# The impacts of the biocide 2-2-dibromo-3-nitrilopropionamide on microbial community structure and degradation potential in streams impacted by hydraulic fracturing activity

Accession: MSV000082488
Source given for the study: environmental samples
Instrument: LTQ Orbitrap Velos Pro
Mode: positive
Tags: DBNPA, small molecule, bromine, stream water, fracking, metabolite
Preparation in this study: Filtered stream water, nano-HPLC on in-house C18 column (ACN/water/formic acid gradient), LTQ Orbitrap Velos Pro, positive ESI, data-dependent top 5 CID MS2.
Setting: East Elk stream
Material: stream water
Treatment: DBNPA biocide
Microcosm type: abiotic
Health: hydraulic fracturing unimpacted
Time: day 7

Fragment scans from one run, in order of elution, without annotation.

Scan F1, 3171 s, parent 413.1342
peak_mz	norm. int.
175.003	0.21
279.028	0.04
304.024	0.06
305.116	0.03
337.213	0.21
342.076	0.14
354.238	0.07
367.070	0.03
368.077	0.08
369.080	0.61
369.238	0.37
382.234	0.30
385.166	0.04
386.066	0.60
387.069	0.06
395.066	0.59
395.778	0.03
396.051	1.00
396.127	0.22
397.054	0.11
404.284	0.07
404.785	0.04

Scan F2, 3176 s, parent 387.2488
peak_mz	norm. int.
337.212	0.32
355.223	0.31
369.238	1.00

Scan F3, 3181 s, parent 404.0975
peak_mz	norm. int.
140.950	0.03
199.906	0.04
338.216	0.05
339.219	0.15
340.222	0.07
359.059	0.10
366.163	0.03
369.237	0.05
370.242	0.21
371.245	1.00
372.247	0.71
385.261	0.04
386.072	0.03
386.280	0.05

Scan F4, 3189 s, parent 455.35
peak_mz	norm. int.
209.165	0.18
210.149	0.04
210.168	0.18
211.152	0.04
226.191	0.05
227.195	0.05
336.228	0.06
337.232	0.17
418.326	0.06
436.336	1.00
437.339	0.23
455.350	0.47

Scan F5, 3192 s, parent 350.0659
peak_mz	norm. int.
304.024	0.11
322.034	1.00
350.066	0.34

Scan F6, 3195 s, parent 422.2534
peak_mz	norm. int.
110.057	0.04
114.969	0.04
194.878	0.05
210.263	0.05
253.122	0.05
261.190	0.05
287.289	0.05
336.851	0.05
359.168	0.06
377.113	0.88
378.006	1.00
395.081	0.05
396.017	0.43
404.290	0.40
414.029	0.06

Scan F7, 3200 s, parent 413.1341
peak_mz	norm. int.
114.123	0.03
121.014	0.03
210.172	0.03
248.788	0.03
264.281	0.03
368.077	0.12
369.080	1.00
369.238	0.04
386.067	0.10
395.066	0.20
396.069	0.58
396.128	0.34
396.283	0.04
397.060	0.04
404.784	0.10

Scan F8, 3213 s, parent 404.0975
peak_mz	norm. int.
208.193	0.03
305.858	0.03
338.215	0.04
339.218	0.14
340.221	0.07
359.059	0.11
369.238	0.05
370.242	0.15
371.244	1.00
372.247	0.59
375.991	0.05
386.084	0.06
386.238	0.04

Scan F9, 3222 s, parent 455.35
peak_mz	norm. int.
209.165	0.19
210.149	0.04
210.168	0.19
211.152	0.04
226.191	0.06
227.195	0.05
336.228	0.06
337.232	0.19
418.326	0.06
436.336	1.00
437.339	0.19
455.350	0.56

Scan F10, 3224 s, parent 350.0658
peak_mz	norm. int.
304.024	0.12
322.034	1.00
350.066	0.45

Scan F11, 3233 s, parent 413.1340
peak_mz	norm. int.
104.061	0.03
208.864	0.03
222.219	0.04
257.196	0.03
306.076	0.04
311.172	0.04
368.078	0.15
369.080	1.00
386.069	0.06
396.069	0.59
396.128	0.34
397.072	0.07
404.786	0.11
407.807	0.04

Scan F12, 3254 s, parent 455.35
peak_mz	norm. int.
209.165	0.19
210.149	0.04
210.168	0.17
211.152	0.04
226.191	0.06
227.195	0.05
336.228	0.07
337.232	0.18
418.326	0.06
436.336	1.00
437.339	0.14
455.350	0.63

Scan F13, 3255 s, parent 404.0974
peak_mz	norm. int.
338.216	0.04
339.219	0.12
340.221	0.08
359.060	0.11
369.239	0.05
370.242	0.17
371.245	1.00
372.247	0.60
375.992	0.03
385.264	0.05
386.102	0.08
386.238	0.05

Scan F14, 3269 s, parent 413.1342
peak_mz	norm. int.
368.077	0.12
369.080	1.00
386.072	0.03
395.066	0.09
396.069	0.38
396.128	0.27
397.073	0.03
404.282	0.04
404.784	0.08

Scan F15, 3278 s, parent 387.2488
peak_mz	norm. int.
227.175	0.03
337.212	0.34
355.223	0.31
369.238	1.00

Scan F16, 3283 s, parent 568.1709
peak_mz	norm. int.
201.102	0.16
249.914	0.06
294.336	0.07
294.963	0.07
304.064	0.09
336.227	0.07
343.307	0.23
350.066	0.43
351.069	0.21
368.077	1.00
369.080	0.51
435.334	0.12
442.899	0.07
453.343	0.27
506.106	0.22
524.116	0.41
534.045	0.08
551.010	0.28
551.165	0.45
551.414	0.13
551.465	0.08
559.639	0.07

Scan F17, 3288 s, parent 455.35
peak_mz	norm. int.
209.165	0.17
210.149	0.04
210.168	0.16
211.152	0.03
226.191	0.05
227.195	0.05
336.228	0.06
337.232	0.16
418.326	0.06
436.336	1.00
437.339	0.05
455.350	0.70

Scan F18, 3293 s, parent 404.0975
peak_mz	norm. int.
296.224	0.03
337.211	0.03
338.217	0.04
339.218	0.14
340.221	0.09
358.695	0.03
359.059	0.14
369.239	0.07
370.242	0.14
371.245	1.00
372.247	0.59
385.261	0.08
386.102	0.23

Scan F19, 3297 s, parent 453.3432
peak_mz	norm. int.
209.165	0.20
210.149	0.06
226.192	0.10
336.229	0.19
417.324	0.05
435.334	1.00
436.337	0.30
453.344	0.80

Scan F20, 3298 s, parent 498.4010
peak_mz	norm. int.
204.929	0.07
216.124	0.15
234.871	0.07
295.976	0.08
336.222	0.09
337.213	0.17
341.367	0.06
354.242	0.11
355.223	0.10
360.117	0.06
382.234	0.20
388.009	0.07
391.745	0.72
392.247	0.37
420.803	0.07
454.346	0.18
455.033	0.10
455.324	0.12
463.295	0.14
481.106	0.14
481.304	1.00
481.341	0.25

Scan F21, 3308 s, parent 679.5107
peak_mz	norm. int.
209.166	0.03
326.282	0.05
336.230	0.08
435.336	0.17
436.320	0.05
452.363	0.09
453.346	0.04
562.400	0.06
569.479	0.03
643.495	0.06
661.506	0.92
662.509	0.24
679.515	1.00

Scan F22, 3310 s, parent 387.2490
peak_mz	norm. int.
227.176	0.03
337.212	0.34
355.223	0.30
369.238	1.00

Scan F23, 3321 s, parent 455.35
peak_mz	norm. int.
209.165	0.19
210.149	0.04
210.168	0.17
211.152	0.03
226.191	0.05
227.195	0.05
336.228	0.06
337.232	0.18
418.326	0.06
436.336	1.00
437.339	0.19
455.350	0.56

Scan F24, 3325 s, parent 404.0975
peak_mz	norm. int.
338.214	0.04
339.218	0.14
340.220	0.10
359.059	0.11
369.240	0.04
370.242	0.17
371.245	1.00
372.247	0.55
385.260	0.05
386.102	0.32
386.275	0.03
395.276	0.03

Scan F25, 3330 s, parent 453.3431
peak_mz	norm. int.
209.165	0.21
210.149	0.06
226.192	0.12
336.229	0.22
337.233	0.03
343.308	0.03
417.324	0.05
435.334	1.00
436.338	0.30
453.344	1.00

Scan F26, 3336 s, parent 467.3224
peak_mz	norm. int.
336.228	0.06
337.212	0.13
354.239	0.17
449.312	1.00
449.348	0.04
450.297	0.03

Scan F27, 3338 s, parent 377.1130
peak_mz	norm. int.
321.051	0.11
331.071	0.17
349.082	1.00
377.113	0.33

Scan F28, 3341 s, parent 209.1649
peak_mz	norm. int.
82.065	0.04
83.086	0.04
96.081	0.05
100.112	1.00
110.060	0.10
127.087	0.68
139.087	1.00
192.138	0.08
209.165	0.52

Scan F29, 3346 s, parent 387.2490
peak_mz	norm. int.
337.212	0.32
355.223	0.30
369.238	1.00

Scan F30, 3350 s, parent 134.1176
peak_mz	norm. int.
58.064	0.07
59.988	0.04
72.081	0.39
89.983	0.04
91.999	0.04
116.107	1.00
121.991	0.04

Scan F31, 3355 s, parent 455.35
peak_mz	norm. int.
209.165	0.20
210.149	0.04
210.168	0.18
211.152	0.04
226.191	0.06
227.195	0.05
336.228	0.06
337.232	0.19
418.326	0.06
436.336	1.00
437.339	0.19
455.350	0.57

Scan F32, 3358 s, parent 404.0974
peak_mz	norm. int.
339.219	0.14
340.221	0.07
359.060	0.12
369.237	0.06
370.242	0.14
371.244	1.00
372.247	0.46
385.262	0.04
386.101	0.06

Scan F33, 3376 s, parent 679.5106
peak_mz	norm. int.
209.166	0.04
326.282	0.05
336.230	0.09
435.336	0.18
436.320	0.05
452.363	0.10
453.347	0.04
562.400	0.07
569.479	0.03
643.495	0.07
661.506	1.00
662.509	0.20
679.516	0.95

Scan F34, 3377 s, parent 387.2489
peak_mz	norm. int.
337.212	0.32
355.223	0.30
369.238	1.00

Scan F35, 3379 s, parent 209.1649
peak_mz	norm. int.
83.085	0.05
96.081	0.04
100.112	0.89
110.060	0.09
127.087	0.63
139.087	1.00
192.138	0.07
209.165	0.40

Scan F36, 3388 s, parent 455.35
peak_mz	norm. int.
209.165	0.16
210.149	0.04
210.168	0.16
211.152	0.03
226.191	0.05
227.195	0.05
336.228	0.06
337.232	0.16
418.326	0.06
436.336	1.00
437.339	0.05
455.350	0.67

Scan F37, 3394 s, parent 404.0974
peak_mz	norm. int.
165.150	0.03
321.356	0.03
338.216	0.04
339.218	0.15
340.222	0.04
359.059	0.15
369.237	0.06
370.242	0.15
371.245	1.00
372.247	0.64
384.968	0.04
386.066	0.15

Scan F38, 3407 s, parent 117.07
peak_mz	norm. int.
58.064	0.10
80.952	0.08
98.854	0.06
100.112	1.00

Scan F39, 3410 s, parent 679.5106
peak_mz	norm. int.
209.166	0.03
326.282	0.04
336.230	0.07
435.336	0.16
436.320	0.05
452.363	0.09
453.346	0.04
562.400	0.06
569.478	0.03
643.495	0.06
661.506	0.86
662.509	0.23
679.515	1.00

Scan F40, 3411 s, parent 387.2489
peak_mz	norm. int.
337.212	0.32
355.223	0.30
369.238	1.00

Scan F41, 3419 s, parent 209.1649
peak_mz	norm. int.
82.065	0.03
83.085	0.06
96.081	0.05
100.112	0.97
110.060	0.12
127.087	0.68
139.087	1.00
192.138	0.06
209.165	0.43

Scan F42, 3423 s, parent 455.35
peak_mz	norm. int.
209.165	0.18
210.149	0.04
210.168	0.17
211.152	0.04
226.191	0.06
227.195	0.05
336.228	0.06
337.232	0.17
418.326	0.06
436.336	1.00
437.339	0.09
455.350	0.65

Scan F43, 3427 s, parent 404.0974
peak_mz	norm. int.
186.823	0.04
202.086	0.03
247.150	0.04
308.234	0.03
312.768	0.04
339.217	0.12
340.220	0.09
359.060	0.16
370.242	0.16
371.244	1.00
372.247	0.60
382.801	0.03
386.068	0.11

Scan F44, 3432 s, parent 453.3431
peak_mz	norm. int.
209.165	0.20
210.149	0.06
226.192	0.11
336.229	0.19
417.324	0.05
435.334	1.00
436.337	0.30
453.344	0.85

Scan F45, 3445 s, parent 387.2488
peak_mz	norm. int.
337.212	0.32
355.223	0.30
369.238	1.00

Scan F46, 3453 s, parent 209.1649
peak_mz	norm. int.
83.086	0.05
96.081	0.05
100.112	0.81
110.060	0.09
127.087	0.63
139.087	1.00
192.139	0.06
209.165	0.43

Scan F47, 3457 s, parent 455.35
peak_mz	norm. int.
209.165	0.17
210.149	0.04
210.168	0.17
211.152	0.04
226.191	0.05
227.195	0.05
336.228	0.06
337.232	0.17
418.326	0.06
436.336	1.00
437.339	0.14
455.350	0.59

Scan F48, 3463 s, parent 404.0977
peak_mz	norm. int.
116.928	0.04
124.128	0.04
131.834	0.04
153.911	0.04
179.174	0.04
205.264	0.04
220.242	0.04
225.779	0.05
254.118	0.04
263.834	0.04
311.027	0.04
313.731	0.05
339.219	0.13
340.221	0.09
350.409	0.04
358.053	0.05
359.060	0.13
370.242	0.13
371.245	1.00
372.247	0.65
386.086	0.07
386.235	0.05

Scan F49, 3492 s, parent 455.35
peak_mz	norm. int.
209.165	0.18
210.149	0.03
210.168	0.18
211.152	0.04
226.191	0.05
227.195	0.05
336.228	0.06
337.232	0.17
418.326	0.06
436.336	1.00
437.339	0.20
455.350	0.49

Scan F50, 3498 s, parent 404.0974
peak_mz	norm. int.
105.075	0.04
115.976	0.04
118.048	0.05
158.143	0.04
176.222	0.05
210.237	0.05
244.869	0.05
326.135	0.05
338.206	0.04
338.214	0.04
339.218	0.10
340.221	0.06
348.166	0.06
359.058	0.18
369.239	0.12
370.242	0.17
371.244	1.00
372.247	0.72
376.819	0.05
386.066	0.09
386.084	0.07

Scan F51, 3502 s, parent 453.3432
peak_mz	norm. int.
209.166	0.20
210.150	0.06
226.192	0.12
336.229	0.20
417.324	0.05
435.334	1.00
436.338	0.30
453.345	0.92

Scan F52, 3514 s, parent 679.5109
peak_mz	norm. int.
209.166	0.03
326.282	0.04
336.230	0.08
435.336	0.17
436.320	0.05
452.363	0.09
453.346	0.04
562.400	0.06
569.478	0.03
643.495	0.06
661.505	0.90
662.509	0.23
679.515	1.00

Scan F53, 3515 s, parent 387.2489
peak_mz	norm. int.
337.212	0.34
355.223	0.32
369.238	1.00

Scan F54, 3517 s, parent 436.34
peak_mz	norm. int.
209.165	0.25
210.149	0.17
210.168	0.07
211.152	0.05
226.191	0.48
227.195	0.17
228.159	0.04
325.296	0.03
326.280	0.05
335.245	0.05
336.228	1.00
337.232	0.53
417.323	0.34
418.326	0.27
436.336	0.19

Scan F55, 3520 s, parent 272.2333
peak_mz	norm. int.
79.078	0.04
88.017	0.04
95.958	0.04
117.088	0.04
130.048	0.04
136.006	0.05
139.144	0.04
145.033	0.03
154.806	0.04
164.913	0.04
167.868	0.04
201.974	0.12
238.291	0.04
244.202	0.06
255.170	1.00
256.021	0.11
269.860	0.03

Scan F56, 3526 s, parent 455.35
peak_mz	norm. int.
209.165	0.20
210.149	0.05
210.168	0.19
211.152	0.04
226.191	0.06
227.195	0.06
336.228	0.07
337.232	0.19
418.326	0.06
436.336	1.00
437.339	0.27
455.350	0.52

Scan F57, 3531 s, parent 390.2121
peak_mz	norm. int.
115.936	0.04
118.064	0.03
134.871	0.04
173.883	0.03
176.118	0.03
185.147	0.03
206.860	0.04
250.157	0.04
263.201	0.07
295.255	0.05
298.160	0.04
298.312	0.04
317.880	0.05
345.154	1.00
351.377	0.04
357.229	0.10
358.233	0.05
360.335	0.04
371.245	0.29
371.270	0.04
372.247	0.21

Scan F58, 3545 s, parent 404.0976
peak_mz	norm. int.
240.169	0.03
316.377	0.03
337.211	0.04
338.215	0.05
339.218	0.15
340.218	0.05
359.059	0.13
369.238	0.09
370.242	0.16
371.245	1.00
372.247	0.64
382.703	0.03
386.084	0.07
386.233	0.07

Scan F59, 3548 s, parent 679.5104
peak_mz	norm. int.
209.166	0.03
326.282	0.04
336.230	0.07
435.336	0.16
436.320	0.05
452.363	0.09
453.346	0.04
562.400	0.05
569.478	0.03
643.495	0.06
661.505	0.84
662.509	0.23
679.515	1.00

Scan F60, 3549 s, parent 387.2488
peak_mz	norm. int.
337.212	0.32
355.223	0.30
369.238	1.00

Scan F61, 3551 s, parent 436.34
peak_mz	norm. int.
209.165	0.24
210.149	0.17
210.168	0.07
211.152	0.04
226.191	0.51
227.195	0.14
228.160	0.05
325.296	0.04
326.280	0.06
335.245	0.06
336.228	1.00
337.232	0.53
417.323	0.36
418.326	0.25
436.337	0.23

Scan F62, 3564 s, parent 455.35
peak_mz	norm. int.
209.165	0.16
210.149	0.04
210.168	0.16
211.152	0.03
226.191	0.05
227.195	0.04
336.228	0.06
337.232	0.16
418.326	0.06
436.336	1.00
437.339	0.09
455.350	0.61

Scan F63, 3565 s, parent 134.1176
peak_mz	norm. int.
58.065	0.04
61.983	0.03
72.081	0.30
92.093	0.03
116.107	1.00
